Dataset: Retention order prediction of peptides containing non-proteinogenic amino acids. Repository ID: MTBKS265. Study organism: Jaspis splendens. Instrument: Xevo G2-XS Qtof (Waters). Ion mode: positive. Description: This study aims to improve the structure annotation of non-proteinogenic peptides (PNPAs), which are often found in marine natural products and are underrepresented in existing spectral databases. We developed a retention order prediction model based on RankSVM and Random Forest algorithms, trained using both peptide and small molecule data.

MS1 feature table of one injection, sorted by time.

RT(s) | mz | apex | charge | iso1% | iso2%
792 | 182.961 | 5.6e2 | - | - | -
792 | 114.969 | 4.7e2 | - | - | -
792 | 453.792 | 3.7e2 | - | - | -
792 | 176.972 | 2.3e2 | - | - | -
792 | 154.966 | 6.1e2 | - | - | -
792 | 187.954 | 3.6e2 | - | - | -
792 | 143.959 | 3.7e2 | - | - | -
793 | 155.005 | 3.4e2 | - | - | -
793 | 156.965 | 2.9e2 | - | - | -
793 | 303.881 | 3.9e2 | - | - | -
793 | 146.933 | 2.5e2 | - | - | -
793 | 258.885 | 5.6e2 | - | - | -
793 | 89.942 | 4.3e2 | - | - | -
793 | 89.506 | 5.8e2 | - | - | -
793 | 246.865 | 2.7e2 | - | - | -
793 | 90.506 | 2.6e2 | - | - | -
793 | 98.512 | 4.5e2 | - | - | -
793 | 142.959 | 4.0e2 | - | - | -
793 | 131.952 | 2.4e2 | - | - | -
793 | 159.963 | 5.2e2 | - | - | -
793 | 221.083 | 3.0e2 | - | - | -
793 | 101.940 | 2.3e2 | - | - | -
794 | 241.884 | 6.1e2 | - | - | -
794 | 258.893 | 3.6e2 | - | - | -
794 | 304.886 | 3.0e2 | - | - | -
794 | 453.776 | 2.7e2 | - | - | -
794 | 115.963 | 2.4e2 | - | - | -
794 | 262.861 | 2.7e2 | - | - | -
794 | 156.973 | 2.4e2 | - | - | -
794 | 146.940 | 2.6e2 | - | - | -
794 | 142.964 | 5.1e2 | - | - | -
794 | 108.963 | 2.4e2 | - | - | -
794 | 114.971 | 5.8e2 | - | - | -
794 | 89.944 | 2.3e2 | - | - | -
794 | 139.974 | 2.4e2 | - | - | -
795 | 262.858 | 3.3e2 | - | - | -
795 | 107.948 | 3.3e2 | - | - | -
795 | 100.934 | 2.7e2 | - | - | -
795 | 154.998 | 2.6e2 | - | - | -
795 | 195.911 | 2.3e2 | - | - | -
795 | 182.988 | 3.8e2 | - | - | -
795 | 408.786 | 2.5e2 | - | - | -
795 | 143.932 | 2.6e2 | - | - | -
796 | 89.940 | 4.0e2 | - | - | -
796 | 128.960 | 3.9e2 | - | - | -
796 | 304.890 | 3.3e2 | - | - | -
796 | 145.957 | 2.3e2 | - | - | -
796 | 154.967 | 5.0e2 | - | - | -
796 | 303.889 | 3.2e2 | - | - | -
796 | 118.939 | 4.7e2 | - | - | -
796 | 142.965 | 3.5e2 | - | - | -
796 | 182.981 | 2.4e2 | - | - | -
796 | 182.973 | 4.0e2 | - | - | -
796 | 146.939 | 3.1e2 | - | - | -
796 | 303.884 | 2.8e2 | - | - | -
796 | 107.949 | 2.6e2 | - | - | -
796 | 262.854 | 2.5e2 | - | - | -
796 | 100.931 | 2.3e2 | - | - | -
797 | 258.885 | 5.3e2 | - | - | -
797 | 182.987 | 2.6e2 | - | - | -
797 | 98.513 | 2.4e2 | - | - | -
797 | 96.967 | 4.9e2 | - | - | -
797 | 89.508 | 4.5e2 | - | - | -
797 | 131.927 | 3.1e2 | - | - | -
797 | 139.959 | 3.2e2 | - | - | -
797 | 131.950 | 2.7e2 | - | - | -
797 | 146.934 | 3.2e2 | - | - | -
797 | 100.932 | 3.6e2 | - | - | -
797 | 221.087 | 3.2e2 | - | - | -
798 | 156.967 | 2.8e2 | - | - | -
798 | 143.963 | 3.2e2 | - | - | -
798 | 107.953 | 2.4e2 | - | - | -
798 | 263.864 | 4.2e2 | - | - | -
798 | 139.962 | 4.4e2 | - | - | -
798 | 262.860 | 2.3e2 | - | - | -
798 | 221.084 | 3.7e2 | - | - | -
798 | 98.509 | 3.2e2 | - | - | -
798 | 114.969 | 3.8e2 | - | - | -
798 | 303.884 | 3.3e2 | - | - | -
799 | 241.885 | 4.8e2 | - | - | -
799 | 89.940 | 4.6e2 | 1 | 12 | -
799 | 146.938 | 5.9e2 | - | - | -
799 | 155.003 | 3.2e2 | - | - | -
799 | 100.931 | 3.4e2 | - | - | -
799 | 107.955 | 3.0e2 | - | - | -
799 | 512.825 | 4.1e2 | - | - | -
799 | 182.987 | 2.4e2 | - | - | -
799 | 139.962 | 4.8e2 | - | - | -
800 | 154.966 | 3.1e2 | - | - | -
800 | 99.970 | 2.6e2 | - | - | -
800 | 263.858 | 2.4e2 | - | - | -
800 | 139.967 | 4.1e2 | - | - | -
800 | 195.912 | 2.7e2 | - | - | -
800 | 98.510 | 2.5e2 | - | - | -
800 | 263.868 | 4.5e2 | - | - | -
800 | 258.883 | 4.1e2 | - | - | -
800 | 241.882 | 3.8e2 | - | - | -
800 | 143.963 | 3.6e2 | - | - | -
800 | 512.820 | 2.5e2 | - | - | -
800 | 143.959 | 4.0e2 | - | - | -
